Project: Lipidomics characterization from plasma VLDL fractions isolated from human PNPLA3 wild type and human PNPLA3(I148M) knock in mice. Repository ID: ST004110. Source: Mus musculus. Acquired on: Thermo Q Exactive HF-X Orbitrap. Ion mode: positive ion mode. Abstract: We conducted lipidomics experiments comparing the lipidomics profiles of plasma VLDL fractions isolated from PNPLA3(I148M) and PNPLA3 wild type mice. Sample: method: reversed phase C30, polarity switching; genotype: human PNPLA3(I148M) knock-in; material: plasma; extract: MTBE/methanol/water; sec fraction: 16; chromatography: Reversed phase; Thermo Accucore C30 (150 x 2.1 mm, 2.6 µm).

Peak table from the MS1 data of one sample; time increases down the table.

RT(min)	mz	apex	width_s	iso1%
10.75	806.5545	1.2e5	25	-
10.76	705.5911	3.3e5	43	55
10.82	291.2536	1.0e5	119	-
10.82	268.1021	9.4e4	41	-
10.84	684.6125	3.2e5	38	-
10.85	874.5573	1.1e5	10	-
10.86	307.2490	1.0e5	101	-
10.89	254.1609	1.4e5	289	-
10.89	700.6365	1.2e5	26	-
10.89	378.3210	1.0e5	40	-
10.92	266.1475	1.1e5	112	-
10.94	229.1047	9.8e4	179	-
10.95	211.1441	9.4e4	49	-
10.97	215.1755	1.0e5	133	-
10.98	269.2103	9.6e4	10	-
11.01	800.5929	1.5e5	12	-
11.01	663.6405	1.4e5	50	-
11.03	339.1392	1.7e5	142	-
11.03	830.5676	1.1e5	11	-
11.03	780.5540	1.0e5	7	-
11.04	295.2128	1.1e5	75	-
11.06	804.6060	1.1e5	16	-
11.09	201.1598	1.2e5	213	-
11.10	924.2705	1.5e5	6	72
11.12	281.1598	9.8e4	52	-
11.14	271.1688	9.4e4	10	-
11.22	671.6090	1.1e5	28	-
11.23	224.1501	1.3e5	348	-
11.26	268.1020	9.7e4	77	-
11.28	756.5543	2.7e5	18	58
11.28	255.0750	1.1e5	98	-
11.29	385.2926	1.1e5	212	-
11.31	356.9093	1.6e5	401	-
11.34	542.4267	1.1e5	285	-
11.37	673.5296	9.9e4	7	-
11.38	424.8968	9.5e4	27	-
11.40	806.5700	2.5e5	10	61
11.41	266.1385	1.0e5	92	-
11.42	227.1005	1.2e5	244	-
11.42	610.5779	1.0e5	4	-
11.44	808.5725	1.0e5	6	-
11.45	540.5357	1.7e5	33	-
11.45	405.1255	1.4e5	156	-
11.45	393.3387	1.1e5	7	-
11.47	293.1721	1.2e5	259	-
11.47	287.1466	1.1e5	147	-
11.50	235.1914	9.8e4	24	-
11.51	293.1968	1.1e5	10	-
11.51	414.2697	9.6e4	41	-
11.54	207.1493	1.0e5	45	-
11.54	262.2376	9.9e4	18	-
11.56	780.5548	1.8e5	8	-
11.56	238.1660	9.7e4	61	-
11.57	255.0750	1.1e5	38	-
11.57	265.1773	9.5e4	14	-
11.62	782.5699	2.9e5	11	49
11.62	309.2033	1.4e5	206	-
11.63	255.1062	4.6e5	219	-
11.63	294.2277	9.9e4	163	-
11.66	520.3333	9.4e4	28	-
11.72	309.2278	1.3e5	159	-
11.72	241.0697	1.3e5	246	-
11.73	457.2773	1.6e5	223	-
11.76	517.2566	1.1e5	288	-
11.76	223.0700	9.7e4	49	-
11.78	279.1814	1.3e5	235	-
11.79	283.1875	1.3e5	269	-
11.79	221.1012	1.0e5	58	-
11.81	328.2846	1.1e5	42	-
11.82	508.5820	1.1e5	9	-
11.82	229.1913	9.4e4	46	-
11.84	226.0992	1.2e5	233	-
11.84	281.2335	9.5e4	17	-
11.85	204.1595	1.4e5	192	-
11.85	231.1592	1.2e5	235	-
11.85	309.1672	1.1e5	22	-
11.85	343.2243	1.1e5	113	-
11.85	263.1866	9.8e4	81	-
11.85	262.2378	9.7e4	5	-
11.87	313.1619	1.2e5	239	-
11.87	255.1450	1.2e5	145	-
11.87	267.1930	1.1e5	271	-
11.90	760.6678	1.3e5	59	-
11.90	356.2852	1.1e5	65	-
11.91	369.2978	1.5e5	161	-
11.91	250.1298	9.6e4	8	-
11.94	351.3298	1.8e5	122	-
11.94	281.1721	1.5e5	219	-
11.96	245.1720	1.7e5	196	-
11.96	258.1561	1.3e5	201	-
11.96	295.2242	1.1e5	173	-
11.96	341.1569	9.5e4	7	-
11.97	219.1449	2.3e5	269	-
11.97	281.1599	1.2e5	11	-
11.97	327.2017	1.1e5	7	-
11.97	287.1826	1.1e5	10	-
11.97	294.2277	1.1e5	26	-
11.97	343.0448	1.0e5	40	-
11.97	535.5020	9.8e4	6	-
11.98	756.5544	2.3e5	8	49
11.98	204.1239	1.1e5	17	-
12.00	341.2662	2.6e5	242	-
12.00	211.1805	2.0e5	263	-
12.00	335.2192	1.2e5	101	-
12.00	271.1765	1.1e5	25	-
12.01	213.0982	1.7e5	113	-
12.01	345.1884	1.3e5	203	-
12.03	321.2036	1.0e5	18	-
12.04	700.6362	2.7e5	28	-
12.04	272.1550	2.0e5	195	-
12.04	496.3850	1.4e5	188	-
12.04	476.3068	1.2e5	67	-
12.04	245.1608	1.1e5	10	-
12.04	577.5672	1.0e5	48	-
12.06	744.7005	3.7e5	25	-
12.06	758.6772	2.5e5	24	-
12.06	393.3360	2.0e5	13	-
12.06	280.1761	1.3e5	296	-
12.06	302.2337	1.1e5	35	-
12.06	855.7404	1.0e5	4	-
12.07	281.1721	1.2e5	8	-
12.07	309.1305	1.2e5	149	-
12.07	242.1611	9.5e4	59	-
12.09	331.0312	9.6e4	5	-
12.09	340.3322	9.5e4	88	-
12.10	209.1649	1.1e5	337	-
12.10	786.7104	1.0e5	9	-
12.12	378.3209	1.3e5	23	-
12.12	266.1966	1.2e5	126	-
12.12	215.1755	1.0e5	46	-
12.12	263.1865	9.8e4	15	-
12.15	508.5821	2.8e5	7	36
12.15	249.1708	1.3e5	272	-
12.15	235.1915	1.2e5	26	-
12.15	307.2490	1.1e5	64	-
12.16	706.5935	2.3e5	34	-
12.16	293.2698	1.4e5	283	-
12.16	286.2376	1.2e5	6	-
12.17	257.1721	1.8e5	281	-
12.17	724.7056	1.3e5	13	-
12.17	251.2230	1.2e5	169	-
12.17	245.1355	1.0e5	12	-
12.19	279.1573	1.3e5	17	-
12.19	293.2088	1.1e5	218	-
12.19	280.0966	1.1e5	28	-
12.20	381.3404	1.4e5	171	-
12.22	228.1456	1.3e5	268	-
12.22	246.1206	1.0e5	12	-
12.23	755.6778	3.5e5	28	49
12.23	798.7200	3.0e5	28	-
12.23	313.1167	1.2e5	216	-
12.23	487.3600	1.1e5	7	-
12.23	335.2552	1.1e5	6	-
12.25	731.6875	3.1e5	19	-
12.25	800.7262	2.3e5	28	-
12.25	787.7098	2.3e5	8	-
12.25	771.6937	2.2e5	22	-
12.25	271.2266	2.1e5	75	-
12.25	547.3998	1.7e5	6	-
12.25	567.4919	1.5e5	50	-
12.25	384.3257	1.5e5	19	-
12.25	855.7418	1.5e5	20	-
12.25	577.5672	1.4e5	58	-
12.25	291.2536	1.3e5	53	-
12.25	708.6471	1.2e5	17	-
12.25	205.0747	1.1e5	16	-
12.26	549.5358	3.2e5	15	-
12.26	455.3774	1.6e5	41	-
12.26	430.3641	1.6e5	31	-
12.26	266.1474	1.5e5	37	-
12.26	294.9387	1.5e5	15	-
12.26	293.1720	1.3e5	7	-
12.26	201.6382	1.2e5	7	-
12.28	755.5564	4.3e5	7	64
12.28	828.5518	3.9e5	7	56
12.28	505.5094	2.2e5	142	-
12.28	214.0498	1.7e5	8	-
12.28	220.9345	1.5e5	31	-
12.28	289.1619	1.5e5	142	-
12.28	249.1463	1.1e5	249	-
12.29	409.3130	4.6e5	10	-
12.29	681.5788	4.2e5	9	48
12.29	360.3234	4.2e5	8	-
12.29	556.5301	3.5e5	12	41
12.29	237.0959	3.4e5	9	-
12.29	522.5077	2.8e5	20	-
12.29	279.1063	2.7e5	10	-
12.29	477.4782	2.6e5	78	-
12.29	281.1220	2.4e5	29	-
12.29	546.4885	2.4e5	11	-
12.29	311.1440	2.0e5	12	-
12.29	393.4219	1.9e5	6	-
12.29	241.0696	1.8e5	25	-
12.29	647.6459	1.8e5	18	-
12.29	282.1173	1.7e5	9	-
12.29	207.0852	1.7e5	113	-
12.29	546.2855	1.4e5	38	-
12.29	309.1671	1.4e5	11	-
12.29	275.2774	1.3e5	62	-
12.29	226.0120	1.3e5	18	-
